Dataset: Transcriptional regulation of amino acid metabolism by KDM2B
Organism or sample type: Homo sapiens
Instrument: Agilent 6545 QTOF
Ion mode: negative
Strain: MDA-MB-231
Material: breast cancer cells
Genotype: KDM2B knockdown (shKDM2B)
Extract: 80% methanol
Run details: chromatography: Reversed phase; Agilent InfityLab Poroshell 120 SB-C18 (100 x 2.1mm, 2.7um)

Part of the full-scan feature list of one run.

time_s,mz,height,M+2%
113,388.065,6.0e4,-
113,466.052,4.6e4,-
113,427.025,3.7e4,-
113,270.005,3.5e4,-
114,204.033,2.6e5,-
114,240.048,8.5e4,-
114,421.103,8.3e4,-
114,243.952,5.8e4,-
115,441.112,1.4e5,-
115,327.960,1.1e5,-
115,190.001,9.4e4,-
115,755.076,7.3e4,-
115,249.026,7.0e4,-
115,619.154,7.0e4,-
115,419.131,6.0e4,-
115,342.044,4.4e4,-
115,219.031,4.4e4,-
115,311.101,3.7e4,-
115,148.988,3.3e4,-
115,295.034,2.3e5,-
115,231.030,1.4e5,-
115,207.031,1.3e5,-
115,581.110,9.4e4,-
115,211.996,7.9e4,-
115,341.030,7.5e4,-
115,163.004,7.2e4,-
115,238.038,5.1e4,-
115,218.066,4.9e4,-
115,498.072,4.8e4,-
115,407.123,3.8e4,-
115,82.028,3.4e4,-
116,337.019,2.7e5,-
116,292.871,2.0e5,-
116,201.801,2.0e5,-
116,147.009,1.4e5,-
116,126.019,1.4e5,-
116,242.028,1.1e5,-
116,98.948,9.4e4,-
116,273.965,8.6e4,-
116,440.039,8.0e4,-
116,377.036,7.4e4,-
116,446.059,6.2e4,-
116,488.044,5.4e4,-
116,568.918,4.7e4,-
116,276.034,4.6e4,-
116,286.881,4.3e4,-
116,237.042,3.9e4,-
116,255.905,3.7e4,-
116,161.989,3.5e4,-
116,224.017,3.5e4,-
117,176.036,2.7e5,-
117,347.047,2.2e5,-
117,133.049,1.6e5,-
117,213.012,1.3e5,-
117,137.034,1.3e5,-
117,201.967,1.0e5,-
117,399.019,8.8e4,-
117,193.815,8.7e4,-
117,657.014,8.0e4,-
117,357.002,7.8e4,-
117,234.060,5.4e4,-
117,263.070,5.3e4,-
117,272.957,3.6e4,-
117,595.096,3.6e4,-
117,678.995,3.5e4,-
117,111.007,1.4e5,-
117,178.015,8.0e4,-
117,435.119,4.4e4,-
117,172.041,3.4e4,-
118,264.010,1.5e5,-
118,85.028,1.2e5,-
118,227.959,6.3e4,-
118,289.058,4.2e4,-
118,196.810,3.8e4,-
118,580.031,3.5e4,-
119,567.915,1.7e5,-
119,116.034,1.6e5,-
119,311.086,5.7e4,-
119,245.949,3.9e4,-
119,207.050,1.0e5,-
119,218.020,5.7e4,-
120,94.924,2.2e5,-
120,154.927,2.0e5,-
120,164.956,1.9e5,-
120,132.945,1.3e5,-
120,157.011,1.1e5,-
120,321.076,1.0e5,-
120,180.972,7.2e4,-
120,295.093,6.0e4,-
120,207.836,4.5e4,-
120,205.839,4.3e4,-
121,378.098,2.3e5,-
121,258.182,1.5e5,-
121,285.107,8.8e4,-
121,253.096,5.5e4,-
121,245.078,4.4e4,-
121,315.096,3.7e4,-
121,148.042,5.0e4,-
121,485.102,4.8e4,-
122,346.056,7.7e4,-
122,569.558,6.6e4,-
122,274.177,4.1e4,-
122,600.171,3.9e4,-
123,709.121,2.9e5,10
123,655.109,2.8e5,-
123,322.071,1.8e5,-
123,649.099,1.5e5,18
123,928.212,1.1e5,-
123,731.103,9.4e4,10
123,328.058,6.6e4,-
123,558.568,4.6e4,-
123,585.022,4.6e4,-
123,622.136,4.0e4,-
123,917.219,2.7e5,-
123,210.038,1.4e5,-
123,304.061,7.4e4,-
123,864.644,6.9e4,-
123,267.997,4.1e4,-
123,589.531,3.9e4,-
123,127.014,3.6e4,-
123,178.023,3.4e4,-
124,170.045,2.2e5,-
124,286.034,1.2e5,-
124,399.099,1.2e5,-
124,146.045,9.7e4,-
124,292.048,9.6e4,-
124,665.063,9.4e4,18
124,354.062,8.2e4,-
124,102.054,8.0e4,-
124,231.014,4.9e4,-
124,203.103,4.4e4,-
124,278.026,4.1e4,-
124,630.119,3.9e4,-
124,789.089,3.6e4,-
124,628.146,3.4e4,-
125,147.029,1.9e5,-
125,182.990,1.4e5,-
125,397.092,9.6e4,-
125,656.113,5.9e4,-
125,326.049,4.1e4,-
125,228.064,3.6e4,-
125,276.016,3.5e4,-
125,130.050,8.8e4,-
125,277.086,6.7e4,-
125,340.058,5.7e4,-
125,360.141,3.8e4,-
126,432.125,2.3e5,-
126,359.073,1.1e5,-
126,452.098,5.6e4,-
126,82.953,3.8e4,-
127,357.055,1.7e5,-
127,341.039,1.5e5,-
127,293.081,6.0e4,-
127,311.050,5.3e4,-
127,296.078,4.7e4,-
127,391.113,4.6e4,-
127,372.105,4.3e4,-
127,111.019,1.9e5,-
127,346.125,1.4e5,-
127,212.056,1.4e5,-
127,300.026,1.3e5,-
127,278.043,1.1e5,-
127,218.040,1.1e5,-
127,316.041,1.0e5,-
127,265.050,1.0e5,-
127,325.997,9.9e4,-
127,150.055,9.1e4,-
127,264.028,9.1e4,-
127,441.081,6.9e4,-
127,451.109,6.8e4,-
127,253.999,6.2e4,-
127,228.087,5.9e4,-
127,269.059,5.7e4,-
127,542.214,5.4e4,-
127,230.066,5.0e4,-
127,461.066,4.4e4,-
127,327.064,4.3e4,-
127,586.178,4.3e4,-
127,284.058,4.2e4,-
127,310.024,4.1e4,-
128,435.119,2.4e5,-
128,131.034,8.8e4,-
128,110.023,7.4e4,-
129,418.041,6.9e4,-
129,247.039,7.6e4,-
129,187.108,5.8e4,-
130,99.007,2.8e5,-
130,330.036,1.6e5,-
130,257.027,1.1e5,-
130,378.096,8.9e4,-
130,214.996,6.7e4,-
130,332.032,6.2e4,-
130,236.978,6.0e4,-
130,584.140,5.3e4,-
130,219.031,3.5e4,-
131,277.861,1.4e5,-
131,279.858,1.3e5,-
131,235.075,3.6e4,-
132,144.034,7.7e4,-
132,259.005,5.8e4,-
